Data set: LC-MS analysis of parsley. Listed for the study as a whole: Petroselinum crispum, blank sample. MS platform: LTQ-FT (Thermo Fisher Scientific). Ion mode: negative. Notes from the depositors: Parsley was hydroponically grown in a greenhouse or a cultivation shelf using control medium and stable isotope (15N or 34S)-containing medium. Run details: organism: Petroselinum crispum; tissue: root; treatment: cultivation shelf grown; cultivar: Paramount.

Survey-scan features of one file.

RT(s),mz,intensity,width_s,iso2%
2902,521.2229,1.3e4,21,-
2903,527.0837,3.5e4,16,-
2903,749.0665,1.9e4,17,-
2903,643.0971,1.3e4,14,-
2905,1314.2974,4.5e4,14,-
2905,1095.3225,3.8e4,12,-
2905,991.2290,2.1e4,12,-
2905,673.1079,1.9e4,14,-
2905,181.0713,1.5e4,52,-
2907,1329.8055,4.2e4,12,-
2908,990.7266,4.8e4,16,-
2908,891.2944,2.5e4,26,-
2908,1147.3182,2.0e4,17,-
2908,715.1282,1.4e4,19,-
2908,808.1946,1.3e4,12,-
2908,1381.8457,1.3e4,10,-
2910,1344.3082,1.9e4,8,-
2910,614.1719,1.9e4,17,-
2910,552.7498,1.9e4,15,-
2910,403.1034,1.7e4,15,-
2910,901.3349,1.3e4,24,-
2910,599.2141,1.3e4,15,-
2912,1048.2426,7.3e4,26,-
2912,543.1723,4.3e4,17,-
2912,1135.3183,3.0e4,15,21
2912,1019.7344,2.8e4,10,-
2912,1177.3286,2.6e4,12,-
2912,742.1474,2.4e4,19,-
2912,1095.3594,2.2e4,17,-
2912,1125.3702,1.6e4,12,-
2912,865.2938,1.4e4,19,-
2913,491.2135,5.7e4,15,-
2913,1165.3285,4.7e4,14,22
2913,1018.2312,3.2e4,22,-
2913,815.2773,2.7e4,28,-
2913,1141.2719,2.1e4,12,-
2913,497.1668,2.1e4,12,-
2913,813.1737,1.9e4,15,-
2913,690.9361,1.7e4,20,-
2915,735.1415,1.3e4,15,-
2915,1189.4169,1.3e4,24,-
2917,813.2252,4.8e4,15,-
2917,889.3340,3.6e4,46,-
2917,738.2551,2.9e4,12,-
2917,869.3071,2.9e4,14,-
2917,1050.2495,1.3e4,26,-
2918,614.1645,1.7e4,17,-
2918,767.1801,1.7e4,12,-
2918,683.2189,1.7e4,12,-
2918,715.2599,1.6e4,10,-
2920,398.0917,3.0e4,17,-
2920,368.0811,1.6e4,17,-
2920,354.1017,1.3e4,14,-
2922,783.2509,3.1e4,16,-
2922,613.2505,1.3e4,19,-
2924,682.1694,6.5e4,26,-
2924,451.0917,5.8e4,16,-
2924,826.2235,1.5e4,12,-
2924,627.1567,1.3e4,16,-
2925,1078.2531,7.1e4,24,16
2925,663.1567,4.9e4,16,-
2925,1077.2751,4.3e4,17,-
2925,743.2559,2.4e4,24,-
2925,577.2871,2.2e4,16,-
2925,427.1247,2.0e4,18,-
2925,519.1147,1.7e4,16,-
2925,1131.2533,1.4e4,19,-
2927,689.1717,4.9e4,14,-
2927,563.1046,3.7e4,12,-
2929,1243.3037,3.2e4,43,-
2929,493.2294,1.4e4,9,-
2929,325.0387,1.3e4,23,-
2929,787.2665,1.3e4,18,-
2929,807.1987,1.3e4,14,-
2931,495.1179,4.4e4,24,-
2931,1359.2422,2.8e4,14,38
2931,614.1815,1.8e4,33,-
2931,690.9496,1.7e4,19,-
2931,683.1625,1.7e4,26,-
2931,855.2570,1.6e4,14,-
2931,1360.2231,1.5e4,17,-
2932,679.1340,4.2e4,17,-
2932,135.8329,1.8e4,21,-
2932,679.1773,1.4e4,18,-
2934,710.3074,3.4e4,16,-
2934,1409.2621,1.5e4,12,-
2936,1183.4114,4.7e4,12,21
2936,505.2657,2.1e4,14,-
2936,459.2600,1.5e4,10,-
2936,1153.4017,1.4e4,9,-
2938,673.1080,3.7e4,16,-
2938,1371.3521,3.1e4,12,22
2938,687.2283,1.7e4,16,-
2939,853.3126,2.5e4,19,-
2939,717.2396,1.6e4,16,-
2939,593.2088,1.3e4,14,-
2941,1357.4450,1.5e4,12,-
2943,1251.4039,2.9e4,12,-
2943,917.2732,2.6e4,16,-
2943,575.1988,2.2e4,19,-
2944,981.2680,3.0e4,12,-
2944,667.2033,3.0e4,14,-
2944,769.1983,1.9e4,14,-
2946,499.2400,4.9e4,11,-
2946,610.1499,1.5e4,106,-
2946,593.1515,1.5e4,18,-
2948,713.2450,6.5e4,16,7
2948,577.2142,3.3e4,21,-
2948,949.3871,2.2e4,33,-
2948,1077.3673,2.1e4,33,-
2948,699.2506,1.4e4,14,-
2950,640.1361,1.4e4,13,-
2952,685.2137,4.7e4,16,-
2952,661.2715,3.8e4,16,-
2952,575.2715,1.7e4,26,-
2952,492.2169,1.5e4,43,-
2952,699.2143,1.3e4,40,-
2954,522.1663,4.7e4,16,-
2955,736.1233,2.0e4,12,-
2955,690.9202,1.6e4,14,-
2957,487.1823,4.0e4,14,-
2957,738.2548,4.0e4,14,-
2957,552.7422,1.4e4,32,-
2959,692.1415,4.8e4,19,-
2959,521.2244,2.2e4,16,-
2959,789.6231,1.3e4,7,-
2961,627.2298,2.1e4,21,-
2962,691.1519,5.1e4,17,23
2962,1060.2185,2.8e4,14,-
2962,587.1410,2.7e4,16,-
2962,147.0313,1.8e4,19,-
2962,757.1232,1.8e4,17,-
2962,1017.2181,1.4e4,19,-
2962,1385.2961,1.3e4,19,-
2964,675.2677,2.0e4,16,-
2964,735.1668,1.9e4,19,20
2964,735.1016,1.9e4,17,-
2964,614.1701,1.7e4,8,-
2964,690.9399,1.4e4,19,-
2964,483.2086,1.3e4,14,-
2966,869.3236,6.3e4,17,-
2966,692.6427,2.7e4,21,-
2966,835.0667,1.9e4,17,-
2966,715.1730,1.9e4,18,-
2967,609.3132,3.5e4,12,-
2967,759.2143,3.4e4,14,-
2967,885.3384,1.4e4,10,-
2969,1203.3961,2.6e4,14,36
2973,583.1670,4.3e4,19,-
2973,993.2894,1.6e4,24,-
2973,567.2089,1.4e4,11,-
2973,614.1896,1.4e4,19,-
2975,573.1254,2.5e4,25,-
2977,493.2291,5.8e4,19,-
2977,777.2249,1.6e4,20,-
2977,567.2298,1.3e4,17,-
2979,447.2237,1.3e4,21,-
2981,639.2295,2.2e4,14,-
2981,467.2136,2.1e4,14,-
2981,614.1945,1.4e4,12,-
2983,887.3175,2.6e4,36,-
2983,457.1352,1.8e4,20,-
2983,489.1978,1.6e4,22,-
2983,1134.3939,1.3e4,40,-
2983,819.1988,1.3e4,18,-
2985,661.2712,2.1e4,22,-
2985,873.2827,1.7e4,12,-
2985,867.3106,1.5e4,16,-
2987,609.1464,4.8e4,166,-
2989,691.1511,7.3e4,31,-
2989,665.2085,2.9e4,18,-
2989,1133.3902,2.2e4,42,-
2991,865.2932,5.4e4,25,-
2991,895.3401,2.1e4,16,-
2991,553.1565,1.6e4,14,-
2991,691.1877,1.4e4,20,-
2991,614.1747,1.3e4,15,-
2991,713.2087,1.3e4,16,-
2993,941.3457,6.8e4,25,15
2993,551.1410,5.6e4,16,-
2993,577.1930,3.2e4,16,-
2993,597.0557,1.3e4,21,-
2995,907.3040,2.4e4,23,-
2995,692.1545,2.3e4,35,-
2995,613.2503,1.5e4,13,-
2995,513.1551,1.3e4,33,-
2995,670.1626,1.3e4,13,-
2997,637.2140,7.3e4,15,-
2997,607.1671,5.4e4,13,6
2997,1191.3593,1.6e4,13,33
2999,269.0455,5.9e4,8,-
3002,867.2914,7.2e4,15,-
3004,759.1080,6.0e4,23,-
3004,607.2974,3.9e4,12,-
3004,1081.2487,1.3e4,21,-
3006,626.1199,3.8e4,16,-
3006,1167.2497,3.4e4,17,20
3006,699.1776,2.1e4,19,-
3006,569.2244,1.4e4,19,-
3008,1253.2517,5.4e4,14,28
